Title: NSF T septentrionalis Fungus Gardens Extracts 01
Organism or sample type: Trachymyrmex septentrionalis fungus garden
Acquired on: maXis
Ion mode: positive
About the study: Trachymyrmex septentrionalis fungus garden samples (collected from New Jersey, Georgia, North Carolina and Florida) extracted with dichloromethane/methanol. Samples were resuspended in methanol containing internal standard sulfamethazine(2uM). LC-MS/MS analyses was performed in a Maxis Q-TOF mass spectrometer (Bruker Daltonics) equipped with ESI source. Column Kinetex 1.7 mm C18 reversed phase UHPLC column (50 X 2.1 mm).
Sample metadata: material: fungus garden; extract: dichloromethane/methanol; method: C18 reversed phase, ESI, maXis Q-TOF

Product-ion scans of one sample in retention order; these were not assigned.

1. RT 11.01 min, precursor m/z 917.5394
m/z          Intensity
917.540      1.00
902.541      0.14
901.543      0.44
900.541      0.62
899.529      0.26
868.524      0.10
649.260      0.09
643.243      0.10
622.262      0.15
621.260      0.41
620.265      0.93
608.249      0.10
605.241      0.09
590.249      0.10
589.243      0.25
562.255      0.13
535.225      0.30
534.222      0.79
533.213      0.25
529.225      0.11
506.230      0.16
474.197      0.13

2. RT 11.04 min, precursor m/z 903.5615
m/z          Intensity
903.553      1.00
901.560      0.24
886.560      0.18
871.532      0.22
843.503      0.36
802.473      0.59
801.451      0.29
773.437      0.25
664.272      0.19
663.279      0.38
660.342      0.20
623.267      0.17
609.273      0.39
594.275      0.17
593.271      0.38
592.257      0.28
591.256      0.42
577.240      0.23
548.293      0.16
547.229      0.18
533.253      0.29
520.247      0.33

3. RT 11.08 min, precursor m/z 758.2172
m/z          Intensity
504.113      0.14
503.104      0.11
474.998      0.08
429.082      0.37
416.039      0.13
415.037      0.38
361.025      0.14
360.027      0.14
359.027      0.49
355.066      0.29
341.020      0.24
301.062      0.21
300.057      0.28
299.063      1.00
285.008      0.09
282.051      0.12
281.050      0.19
241.095      0.07
239.094      0.24
225.039      0.16
221.087      0.11
207.029      0.11

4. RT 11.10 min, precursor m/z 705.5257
m/z          Intensity
705.516      1.00
703.551      0.11
703.489      0.26
667.561      0.12
639.176      0.10
593.427      0.12
593.392      0.10
579.367      0.13
577.472      0.11
550.444      0.10
531.365      0.10
471.308      0.11
430.104      0.09
414.304      0.10
393.281      0.12
393.011      0.18
359.033      0.10
355.073      0.16
346.225      0.12
300.065      0.10
283.043      0.10
197.133      0.12

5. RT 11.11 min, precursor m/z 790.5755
m/z          Intensity
790.577      1.00
788.602      0.08
787.581      0.25
787.530      0.07
786.631      0.15
680.417      0.06
676.497      0.07
576.426      0.06
566.003      0.07
536.363      0.08
473.198      0.07
435.270      0.10
426.236      0.07
422.260      0.08
348.151      0.05
296.096      0.06
282.201      0.07
253.142      0.07
235.137      0.06
220.060      0.08
209.097      0.07
184.069      0.07

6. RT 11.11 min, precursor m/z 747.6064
m/z          Intensity
747.612      1.00
745.567      0.13
745.522      0.05
744.562      0.10
744.505      0.11
727.583      0.05
720.979      0.05
715.560      0.05
690.491      0.04
682.563      0.07
644.456      0.07
601.041      0.05
563.414      0.06
559.329      0.05
493.382      0.07
429.384      0.09
351.211      0.05
340.277      0.07
299.120      0.09
227.191      0.04
193.128      0.13
184.068      0.05

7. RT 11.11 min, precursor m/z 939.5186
m/z          Intensity
937.596      0.19
936.616      0.21
936.585      0.17
936.528      0.13
922.504      0.16
921.519      0.24
772.968      0.13
699.271      0.55
698.266      0.74
697.274      1.00
696.258      0.30
671.233      0.15
658.287      0.21
627.235      0.25
625.220      0.14
584.250      0.25
556.201      0.16
418.985      0.13
359.016      0.22
312.100      0.14
231.099      0.14
221.086      0.15

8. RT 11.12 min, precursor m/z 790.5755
m/z          Intensity
790.577      1.00
787.588      0.08
786.575      0.13
756.521      0.05
734.516      0.06
717.477      0.05
679.440      0.05
675.475      0.07
674.437      0.05
632.453      0.05
606.406      0.05
603.522      0.06
554.328      0.04
536.378      0.04
494.389      0.07
483.326      0.05
460.308      0.10
445.272      0.05
338.277      0.05
335.146      0.04
299.130      0.06
297.202      0.06

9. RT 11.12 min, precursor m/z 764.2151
m/z          Intensity
418.034      0.26
417.035      0.69
416.042      0.38
415.035      0.37
361.026      0.78
360.029      0.46
359.027      0.73
358.063      0.28
357.069      0.39
356.067      0.25
355.067      0.30
343.015      0.25
302.058      0.36
301.058      0.93
300.063      0.73
299.060      1.00
283.049      0.35
281.050      0.31
241.090      0.29
239.093      0.33
225.042      0.35
221.085      0.30

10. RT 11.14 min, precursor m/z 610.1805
m/z          Intensity
608.617      0.13
605.981      0.15
489.065      0.16
418.993      0.17
402.969      0.17
400.984      0.25
357.068      0.18
356.075      0.23
355.067      1.00
345.044      0.13
326.963      0.12
303.019      0.23
299.061      0.21
286.013      0.23
285.007      0.71
281.053      0.27
279.157      0.13
277.146      0.17
268.979      0.26
268.003      0.13
239.097      0.47
225.046      0.14

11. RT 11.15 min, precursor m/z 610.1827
m/z          Intensity
418.995      0.36
416.039      0.13
415.037      0.30
400.982      0.42
357.064      0.20
356.069      0.51
355.069      0.95
344.975      0.09
304.018      0.10
303.022      0.12
301.062      0.14
300.062      0.22
299.059      1.00
286.009      0.17
285.008      0.56
281.051      0.24
268.992      0.10
267.998      0.08
266.997      0.36
240.095      0.12
239.094      0.49
221.083      0.19

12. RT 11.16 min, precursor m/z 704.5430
m/z          Intensity
645.501      0.30
462.283      0.47
435.295      0.30
434.293      0.72
388.288      0.16
359.016      0.21
355.066      0.16
350.157      0.33
332.148      0.24
322.166      1.00
304.152      0.71
301.056      0.13
286.143      0.76
281.063      0.16
279.189      0.14
276.159      0.13
273.134      0.14
272.125      0.16
263.129      0.17
258.155      0.18
227.101      0.18
199.102      0.13

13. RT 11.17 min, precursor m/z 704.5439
m/z          Intensity
645.503      0.16
593.415      0.17
546.409      0.17
463.283      0.16
462.283      0.46
435.290      0.16
434.287      0.76
388.282      0.15
368.162      0.18
351.167      0.16
350.159      0.67
332.146      0.20
323.171      0.22
322.161      0.80
305.155      0.31
304.153      0.52
287.147      0.30
286.142      1.00
281.139      0.24
276.167      0.24
262.187      0.25
190.123      0.27

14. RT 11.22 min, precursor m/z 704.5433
m/z          Intensity
592.426      0.15
546.413      0.13
463.287      0.24
462.283      0.74
435.292      0.17
434.288      0.69
368.178      0.09
359.028      0.08
351.157      0.12
350.161      0.96
332.149      0.13
323.171      0.16
322.165      1.00
304.153      0.68
287.146      0.13
286.144      0.55
276.157      0.23
246.127      0.08
245.116      0.24
227.107      0.17
190.118      0.15
188.107      0.11

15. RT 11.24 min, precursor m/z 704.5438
m/z          Intensity
592.421      0.08
591.389      0.09
574.419      0.11
547.426      0.06
480.297      0.09
463.284      0.08
462.282      0.71
435.293      0.15
434.292      0.58
388.276      0.09
355.065      0.06
351.164      0.20
350.158      0.55
332.151      0.14
323.166      0.15
322.162      1.00
304.156      0.38
287.149      0.14
286.143      0.51
276.160      0.10
245.117      0.17
190.121      0.24

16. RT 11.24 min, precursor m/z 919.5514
m/z          Intensity
903.550      0.51
901.533      1.00
899.567      0.53
862.615      0.60
852.532      0.48
776.037      0.44
692.335      0.46
691.303      0.99
677.302      0.56
639.289      0.46
635.281      0.66
623.248      0.54
615.235      0.48
606.276      0.49
600.246      0.53
591.257      0.54
400.990      0.51
239.090      0.45
225.047      0.45
218.004      0.49
195.131      0.49
179.997      0.46

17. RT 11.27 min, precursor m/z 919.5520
m/z          Intensity
919.558      0.31
917.537      0.34
902.552      0.21
875.568      0.25
873.548      0.65
872.541      0.21
691.308      0.47
678.302      0.22
677.296      0.31
676.275      0.24
675.285      0.46
661.311      0.22
640.256      0.28
639.262      0.31
621.235      0.37
593.251      0.28
591.254      0.21
590.252      0.76
589.246      1.00
566.244      0.22
372.092      0.22
268.984      0.21

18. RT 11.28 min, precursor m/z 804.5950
m/z          Intensity
804.593      1.00
802.572      0.21
800.564      0.11
783.936      0.20
768.461      0.08
766.461      0.12
746.546      0.16
740.387      0.12
736.642      0.08
692.495      0.10
669.320      0.08
642.476      0.11
605.450      0.10
536.345      0.09
524.335      0.12
479.324      0.09
475.292      0.10
448.438      0.08
437.005      0.08
403.301      0.09
336.141      0.13
324.292      0.12

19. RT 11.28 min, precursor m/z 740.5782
m/z          Intensity
738.763      0.33
693.549      0.25
608.250      0.26
458.365      0.30
451.271      0.34
423.358      0.29
380.322      0.25
379.330      0.43
378.323      0.31
377.311      1.00
352.274      0.27
337.297      0.24
335.194      0.28
277.213      0.24
259.238      0.32
253.189      0.35
233.150      0.41
219.207      0.26
215.170      0.29
212.149      0.41
198.172      0.33
197.134      0.29

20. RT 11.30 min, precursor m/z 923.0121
m/z          Intensity
923.007      1.00
920.552      0.68
919.568      0.55
918.554      0.37
876.538      0.20
641.274      0.28
639.248      0.43
624.255      0.26
623.228      0.22
594.294      0.22
429.088      0.40
397.353      0.30
373.095      0.21
371.103      0.42
359.137      0.21
337.174      0.23
323.295      0.22
299.061      0.24
285.012      0.22
276.219      0.27
271.298      0.27
239.095      0.21

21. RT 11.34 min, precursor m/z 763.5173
m/z          Intensity
720.375      0.12
696.300      0.18
684.327      0.11
667.299      0.11
666.314      0.35
665.316      0.30
664.323      1.00
611.278      0.11
608.400      0.20
608.271      0.13
607.397      0.20
552.330      0.18
551.321      0.19
507.354      0.11
495.261      0.20
445.279      0.13
363.021      0.11
361.057      0.12
360.028      0.11
357.082      0.16
299.072      0.11
215.154      0.12

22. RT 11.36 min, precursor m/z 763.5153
m/z          Intensity
761.458      0.09
721.379      0.11
696.307      0.16
666.358      0.10
666.317      0.19
665.314      0.23
664.314      1.00
663.432      0.21
649.284      0.14
648.293      0.34
619.400      0.09
608.398      0.21
608.255      0.43
607.392      0.44
594.213      0.10
552.340      0.18
552.188      0.11
551.330      0.11
532.215      0.11
503.102      0.11
302.065      0.16
225.042      0.13

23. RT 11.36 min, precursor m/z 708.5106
m/z          Intensity
688.473      0.10
687.435      0.15
686.428      0.06
664.454      0.15
663.456      0.50
662.432      0.05
648.421      0.07
647.410      0.19
609.384      0.07
608.391      0.41
607.389      0.94
591.346      0.06
552.416      0.09
552.331      0.51
551.326      1.00
497.272      0.09
496.267      0.33
495.263      0.74
495.067      0.06
460.315      0.05
253.194      0.11
241.146      0.09

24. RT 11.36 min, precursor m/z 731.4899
m/z          Intensity
723.407      0.11
722.376      0.08
721.382      0.14
720.374      0.12
705.355      0.12
704.357      0.09
692.425      0.09
691.936      0.25
691.398      0.12
688.435      0.25
687.435      1.00
686.441      0.62
685.430      0.10
663.443      0.15
648.430      0.28
647.418      0.41
608.399      0.11
607.394      0.20
591.375      0.08
565.851      0.17
551.333      0.15
495.254      0.14

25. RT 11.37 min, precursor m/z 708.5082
m/z          Intensity
706.340      0.06
688.443      0.09
688.338      0.04
687.441      0.24
665.479      0.05
664.455      0.19
663.450      0.23
648.411      0.06
647.423      0.18
609.405      0.09
608.382      0.20
607.389      0.67
592.426      0.04
577.542      0.07
553.330      0.20
552.324      0.32
551.324      1.00
497.269      0.05
496.270      0.10
495.268      0.63
439.200      0.07
343.016      0.05

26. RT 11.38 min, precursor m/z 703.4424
m/z          Intensity
701.596      0.04
701.396      0.06
687.433      0.18
686.433      0.42
685.432      1.00
663.565      0.05
607.396      0.15
551.325      0.17
545.359      0.04
508.256      0.04
496.259      0.05
495.273      0.11
462.291      0.03
439.208      0.05
429.076      0.06
387.123      0.06
334.181      0.04
322.161      0.05
294.213      0.04
285.004      0.06
281.052      0.04
255.150      0.05

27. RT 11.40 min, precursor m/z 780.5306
m/z          Intensity
758.345      0.07
685.436      0.13
664.471      0.28
663.454      0.39
609.400      0.11
608.391      0.65
607.390      1.00
553.334      0.14
552.315      0.07
551.326      0.95
545.026      0.15
496.271      0.18
495.265      0.55
439.210      0.16
375.061      0.09
371.098      0.07
327.074      0.07
321.284      0.08
302.062      0.11
300.061      0.08
299.189      0.09
197.109      0.11

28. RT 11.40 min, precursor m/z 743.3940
m/z          Intensity
741.733      0.08
741.502      0.28
688.099      0.05
687.435      0.10
686.437      0.45
685.432      1.00
685.354      0.05
657.462      0.06
635.456      0.06
607.756      0.08
607.391      0.10
552.355      0.06
551.314      0.23
496.300      0.07
495.270      0.08
460.323      0.05
439.192      0.07
434.308      0.05
283.261      0.05
250.102      0.10
245.150      0.07
189.156      0.06

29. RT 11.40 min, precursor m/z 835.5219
m/z          Intensity
686.433      0.22
685.427      0.20
575.281      0.11
426.271      0.16
373.092      0.11
371.238      0.10
359.028      0.29
358.063      0.11
357.057      0.14
356.067      0.49
355.071      1.00
300.066      0.18
299.053      0.23
296.031      0.11
286.992      0.12
285.010      0.30
281.051      0.16
225.053      0.13
224.074      0.11
177.133      0.10
174.077      0.16
173.083      0.14

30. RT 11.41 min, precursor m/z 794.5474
m/z          Intensity
774.355      0.12
717.543      0.07
705.335      0.05
685.444      0.07
664.445      0.12
663.451      0.52
611.416      0.05
609.400      0.06
608.388      0.42
607.385      1.00
596.006      0.05
553.330      0.05
552.333      0.31
551.324      0.66
496.261      0.13
495.266      0.15
327.068      0.06
296.096      0.05
285.051      0.12
271.145      0.06
240.074      0.05
238.082      0.09

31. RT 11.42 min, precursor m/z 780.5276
m/z          Intensity
778.559      0.11
742.570      0.09
666.467      0.09
664.449      0.11
663.459      0.46
608.393      0.49
607.392      1.00
553.527      0.09
553.412      0.16
553.315      0.10
552.321      0.19
551.325      0.52
537.950      0.09
495.264      0.22
463.260      0.10
359.033      0.10
356.068      0.18
355.067      0.11
319.134      0.09
299.059      0.13
288.984      0.09
233.169      0.13

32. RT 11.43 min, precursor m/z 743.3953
m/z          Intensity
741.507      0.82
739.696      0.07
739.640      0.05
738.255      0.07
704.495      0.04
687.430      0.09
686.447      0.35
685.435      1.00
663.453      0.07
662.485      0.07
617.422      0.05
615.365      0.15
608.390      0.08
551.352      0.16
551.322      0.11
447.282      0.05
443.318      0.10
433.308      0.04
377.336      0.05
333.173      0.06
306.318      0.05
193.193      0.04

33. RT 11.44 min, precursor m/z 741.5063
m/z          Intensity
741.508      1.00
739.477      0.04
739.419      0.04
739.220      0.05
735.361      0.03
687.409      0.05
686.436      0.21
685.426      0.33
620.330      0.04
618.978      0.05
615.385      0.06
554.340      0.04
551.328      0.15
540.434      0.05
435.380      0.07
370.256      0.06
353.210      0.06
331.258      0.04
309.144      0.04
289.192      0.04
260.241      0.04
259.248      0.09

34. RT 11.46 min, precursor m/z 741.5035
m/z          Intensity
741.506      1.00
739.320      0.04
738.578      0.04
737.518      0.05
707.566      0.02
687.438      0.03
685.436      0.24
683.556      0.03
681.571      0.03
673.474      0.02
632.430      0.02
607.374      0.02
595.403      0.02
551.317      0.03
545.367      0.04
502.455      0.03
394.246      0.03
375.305      0.03
329.240      0.05
300.293      0.06
292.301      0.03
190.165      0.05

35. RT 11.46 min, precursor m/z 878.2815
m/z          Intensity
849.601      0.03
685.412      0.03
564.063      0.04
519.338      0.03
463.270      0.02
459.131      0.02
425.232      0.03
389.208      0.03
359.024      0.04
314.044      0.04
313.084      0.02
312.094      0.03
311.100      0.07
240.083      0.04
239.078      0.11
238.078      0.19
237.078      1.00
225.049      0.03
218.103      0.07
217.103      0.37
215.128      0.03
215.085      0.03

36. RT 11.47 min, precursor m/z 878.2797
m/z          Intensity
312.098      0.02
311.096      0.10
299.066      0.06
239.079      0.05
238.078      0.18
237.078      1.00
223.062      0.05
217.105      0.16

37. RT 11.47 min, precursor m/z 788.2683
m/z          Intensity
786.513      0.07
738.688      0.03
706.359      0.03
652.584      0.04
619.467      0.04
607.371      0.05
551.333      0.04
495.264      0.08
369.107      0.03
312.089      0.03
311.096      0.10
241.089      0.03
241.072      0.05
239.073      0.15
238.082      0.10
237.079      1.00
227.197      0.04
225.046      0.03
224.063      0.03
223.068      0.03
222.099      0.03
194.116      0.03

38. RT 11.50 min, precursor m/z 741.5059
m/z          Intensity
741.506      1.00
732.618      0.01
699.501      0.01
686.434      0.03
685.439      0.03
680.480      0.01
664.387      0.01
657.464      0.02
651.412      0.01
621.598      0.01
606.544      0.02
599.486      0.02
541.308      0.01
502.171      0.01
499.220      0.02
494.368      0.03
369.213      0.01
326.176      0.01
288.186      0.01
260.272      0.02
249.149      0.01
224.172      0.02

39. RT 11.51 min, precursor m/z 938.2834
m/z          Intensity
445.120      0.08
431.088      0.09
430.084      0.13
429.087      0.49
415.038      0.08
373.091      0.13
372.100      0.09
371.102      0.17
361.029      0.09
360.026      0.14
359.028      0.72
357.069      0.27
356.068      0.33
355.071      1.00
341.022      0.16
300.063      0.08
299.061      0.26
285.009      0.08
281.051      0.11
238.079      0.19
237.080      0.59
223.062      0.11

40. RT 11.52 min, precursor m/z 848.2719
m/z          Intensity
846.648      0.11
810.985      0.09
726.507      0.07
512.380      0.07
431.094      0.08
429.087      0.30
373.076      0.11
371.098      0.10
360.033      0.23
359.033      0.56
357.070      0.17
356.072      0.39
355.071      1.00
344.969      0.09
341.014      0.16
303.014      0.09
301.119      0.08
299.060      0.55
297.091      0.08
285.008      0.10
281.054      0.14
225.041      0.07

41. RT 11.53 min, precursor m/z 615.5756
m/z          Intensity
615.575      1.00
612.640      0.07
560.557      0.09
529.115      0.08
526.325      0.04
441.433      0.10
441.402      0.08
404.282      0.10
403.979      0.08
373.164      0.15
319.216      0.10
252.956      0.10
236.136      0.09

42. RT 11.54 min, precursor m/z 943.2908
m/z          Intensity
431.086      0.48
430.095      0.32
429.084      0.47
375.085      0.17
372.099      0.25
371.100      0.22
362.023      0.33
361.036      0.24
360.034      0.38
359.027      0.48
358.064      0.18
357.070      0.52
356.074      0.91
355.069      0.67
342.024      0.19
302.057      0.18
301.055      0.19
299.060      0.73
281.053      0.28
239.081      0.46
238.079      0.27
237.079      1.00

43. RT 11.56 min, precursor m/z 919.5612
m/z          Intensity
917.543      0.47
903.553      1.00
901.527      0.66
900.559      0.37
873.553      0.41
829.615      0.42
692.307      0.38
645.229      0.40
641.297      0.44
591.262      0.43
581.302      0.47
579.277      0.42
578.291      0.47
569.212      0.60
563.240      0.39
545.121      0.38
536.232      0.51
520.243      0.79
519.283      0.35
515.263      0.35
467.801      0.40
429.079      0.41

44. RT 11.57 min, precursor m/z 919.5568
m/z          Intensity
919.556      1.00
917.541      0.41
903.547      0.16
902.544      0.23
901.545      0.70
808.521      0.15
763.350      0.12
651.274      0.23
639.230      0.12
622.288      0.13
591.256      0.30
579.295      0.30
578.292      0.90
564.268      0.21
563.282      0.20
562.239      0.13
542.210      0.12
536.293      0.12
477.256      0.17
460.254      0.18
450.186      0.13
257.130      0.15

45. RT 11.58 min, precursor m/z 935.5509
m/z          Intensity
935.548      0.36
933.570      0.11
832.542      0.15
638.263      0.26
534.259      0.17
430.093      0.13
429.086      0.30
415.033      0.11
401.000      0.10
373.102      0.10
373.075      0.14
372.101      0.16
371.101      0.46
359.025      0.48
356.068      0.28
355.069      1.00
299.062      0.16
297.085      0.10
283.030      0.11
238.072      0.11
237.078      0.21
225.057      0.10

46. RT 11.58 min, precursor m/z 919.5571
m/z          Intensity
919.560      1.00
917.625      0.15
917.545      0.16
903.558      0.37
902.553      0.47
901.547      0.52
884.574      0.16
641.308      0.16
623.290      0.26
622.276      0.40
604.271      0.27
592.262      0.19
591.263      0.28
579.285      0.34
578.288      0.79
564.270      0.22
563.270      0.27
537.245      0.14
535.275      0.16
506.266      0.27
503.242      0.17
355.069      0.35

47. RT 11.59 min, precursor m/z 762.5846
m/z          Intensity
762.587      1.00
759.409      0.09
758.590      0.11
715.472      0.13
662.564      0.10
650.511      0.09
650.469      0.22
648.428      0.11
635.592      0.09
607.477      0.07
606.460      0.08
504.100      0.09
480.241      0.10
476.002      0.09
421.348      0.07
416.032      0.07
411.297      0.07
376.865      0.11
299.059      0.18
289.134      0.09
281.054      0.09
239.097      0.15

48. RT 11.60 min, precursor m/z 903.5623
m/z          Intensity
903.571      1.00
901.557      0.10
886.558      0.46
885.551      0.23
869.558      0.12
675.323      0.22
635.300      0.11
626.269      0.12
625.266      0.14
624.245      0.13
623.246      0.12
609.263      0.10
608.281      0.18
607.287      0.13
606.282      0.72
594.282      0.12
593.279      0.19
575.264      0.14
521.251      0.13
520.249      0.30
519.237      0.19
460.225      0.13

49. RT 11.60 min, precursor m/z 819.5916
m/z          Intensity
819.583      1.00
818.048      0.09
817.584      0.37
775.428      0.08
760.568      0.09
758.536      0.05
751.048      0.09
743.534      0.06
727.455      0.05
707.473      0.05
686.443      0.05
655.513      0.07
632.432      0.14
609.280      0.08
549.396      0.07
533.335      0.10
438.354      0.08
351.197      0.07
313.209      0.05
295.082      0.08
224.101      0.08
194.051      0.06

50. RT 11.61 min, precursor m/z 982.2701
m/z          Intensity
921.538      0.17
921.140      0.15
818.501      0.15
657.300      0.16
563.070      0.16
430.085      0.34
429.085      0.28
416.031      0.18
415.046      0.18
371.103      0.15
359.038      0.17
356.076      0.40
355.072      1.00
299.059      0.56
298.099      0.15
283.051      0.21
268.074      0.15
267.009      0.15
239.092      0.37
227.195      0.17
225.038      0.16
223.058      0.22

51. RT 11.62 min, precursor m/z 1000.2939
m/z          Intensity
446.120      0.19
433.411      0.10
431.078      0.14
430.084      0.18
429.109      0.16
415.034      0.09
373.086      0.11
372.099      0.28
371.121      0.09
361.023      0.15
359.028      0.26
358.066      0.10
357.066      0.16
356.070      0.48
355.071      1.00
319.120      0.11
299.064      0.55
285.998      0.11
285.012      0.11
281.051      0.15
267.007      0.17
256.235      0.10

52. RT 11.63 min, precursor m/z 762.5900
m/z          Intensity
762.584      1.00
760.592      0.07
746.500      0.08
661.523      0.09
651.575      0.10
650.464      0.24
608.473      0.07
607.496      0.10
607.463      0.15
606.467      0.25
604.453      0.10
520.350      0.07
495.352      0.06
494.348      0.08
399.239      0.10
360.030      0.07
336.228      0.07
299.063      0.12
297.276      0.08
245.038      0.09
239.090      0.08
225.042      0.07

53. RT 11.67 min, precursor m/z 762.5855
m/z          Intensity
762.586      1.00
760.392      0.05
759.642      0.05
759.493      0.08
707.552      0.05
702.625      0.06
692.547      0.07
652.460      0.06
651.467      0.08
650.464      0.12
632.451      0.06
607.484      0.19
606.490      0.11
604.454      0.07
494.337      0.12
492.334      0.11
475.310      0.07
436.270      0.08
360.029      0.07
356.079      0.08
344.979      0.05
301.059      0.07

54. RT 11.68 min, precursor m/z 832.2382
m/z          Intensity
489.060      0.10
475.997      0.17
429.087      0.18
415.040      0.33
373.074      0.34
360.030      0.18
359.029      0.32
357.068      0.16
355.071      1.00
342.009      0.19
325.992      0.10
301.050      0.18
299.060      0.85
285.004      0.34
281.054      0.23
267.997      0.10
241.087      0.12
240.096      0.22
239.093      0.51
227.017      0.10
226.051      0.10
221.082      0.13

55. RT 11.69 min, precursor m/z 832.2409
m/z          Intensity
431.090      0.12
429.124      0.14
415.032      0.36
373.087      0.12
360.028      0.11
359.028      0.30
358.088      0.12
357.066      0.18
356.064      0.35
355.071      1.00
345.966      0.12
341.024      0.19
299.064      0.98
295.104      0.13
281.053      0.19
240.095      0.14
239.093      0.55
225.045      0.13
223.062      0.13
222.083      0.11
221.089      0.40
208.040      0.16

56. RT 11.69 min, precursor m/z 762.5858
m/z          Intensity
762.587      1.00
760.559      0.10
651.466      0.14
650.460      0.39
650.373      0.12
607.478      0.14
606.466      0.15
604.541      0.09
589.423      0.08
495.359      0.09
492.325      0.09
457.251      0.09
429.100      0.10
419.239      0.10
416.044      0.08
415.029      0.10
355.067      0.09
301.056      0.10
286.198      0.08
282.053      0.09
280.160      0.14
240.156      0.08

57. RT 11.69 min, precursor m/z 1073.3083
m/z          Intensity
1018.250     0.17
1017.257     0.33
447.107      0.19
445.119      0.23
431.167      0.15
431.086      0.21
430.091      0.16
415.036      0.18
373.084      0.20
372.104      0.36
371.104      0.60
359.024      0.17
357.068      0.44
356.070      0.31
355.074      0.87
301.059      0.18
299.063      1.00
297.077      0.24
286.010      0.18
285.018      0.23
239.091      0.38
223.072      0.18

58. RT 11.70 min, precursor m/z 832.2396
m/z          Intensity
489.054      0.06
431.086      0.05
430.084      0.09
429.087      0.16
417.032      0.06
416.033      0.06
415.038      0.14
359.027      0.18
357.069      0.10
356.071      0.40
355.069      1.00
341.016      0.12
301.059      0.07
300.062      0.08
299.061      0.48
285.009      0.08
281.048      0.12
240.092      0.05
239.094      0.33
225.044      0.10
222.085      0.07
221.085      0.12

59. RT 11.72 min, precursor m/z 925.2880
m/z          Intensity
923.517      0.63
923.032      0.21
922.558      0.13
922.010      0.68
921.560      0.25
920.570      0.21
645.238      0.14
593.257      0.13
446.121      0.53
445.120      0.35
430.092      0.25
429.090      0.53
420.691      0.15
373.095      0.16
372.107      0.64
371.101      1.00
359.029      0.17
357.070      0.21
356.071      0.36
355.071      0.64
299.060      0.29
297.090      0.18

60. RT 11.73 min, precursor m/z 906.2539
m/z          Intensity
904.556      0.95
903.559      1.00
887.539      0.24
886.556      0.46
885.570      0.23
636.293      0.20
625.264      0.36
624.244      0.54
623.239      0.40
606.283      0.35
548.294      0.25
520.241      0.33
430.077      0.28
429.085      0.65
416.038      0.21
359.030      0.63
357.067      0.25
355.070      0.56
341.019      0.26
299.057      0.73
295.106      0.27
239.097      0.31

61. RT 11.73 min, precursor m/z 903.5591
m/z          Intensity
903.555      0.82
887.543      0.18
886.567      0.69
885.558      0.73
624.253      0.56
623.249      0.95
622.227      0.19
606.279      0.36
575.269      0.21
549.275      0.18
521.246      0.21
520.252      0.87
505.259      0.19
430.090      0.35
429.089      0.57
359.025      0.44
356.066      0.42
355.073      1.00
300.062      0.24
299.061      0.29
281.053      0.46
239.096      0.39

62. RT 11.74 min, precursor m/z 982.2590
m/z          Intensity
928.219      0.11
894.565      0.10
842.045      0.14
802.140      0.11
639.250      0.16
613.278      0.15
592.202      0.10
569.035      0.11
445.117      0.11
430.091      0.15
429.080      0.12
373.090      0.10
371.097      0.24
359.032      0.42
356.070      0.35
355.065      1.00
300.064      0.12
299.062      0.42
295.104      0.16
287.012      0.11
281.055      0.21
239.088      0.14

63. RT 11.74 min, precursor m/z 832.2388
m/z          Intensity
503.107      0.05
429.090      0.10
418.998      0.10
416.038      0.11
415.036      0.25
373.079      0.13
360.024      0.09
359.031      0.20
357.069      0.24
356.069      0.32
355.071      1.00
344.979      0.05
341.019      0.08
301.060      0.07
300.061      0.18
299.061      0.48
285.006      0.08
281.050      0.15
240.095      0.10
239.094      0.34
225.041      0.10
221.083      0.24
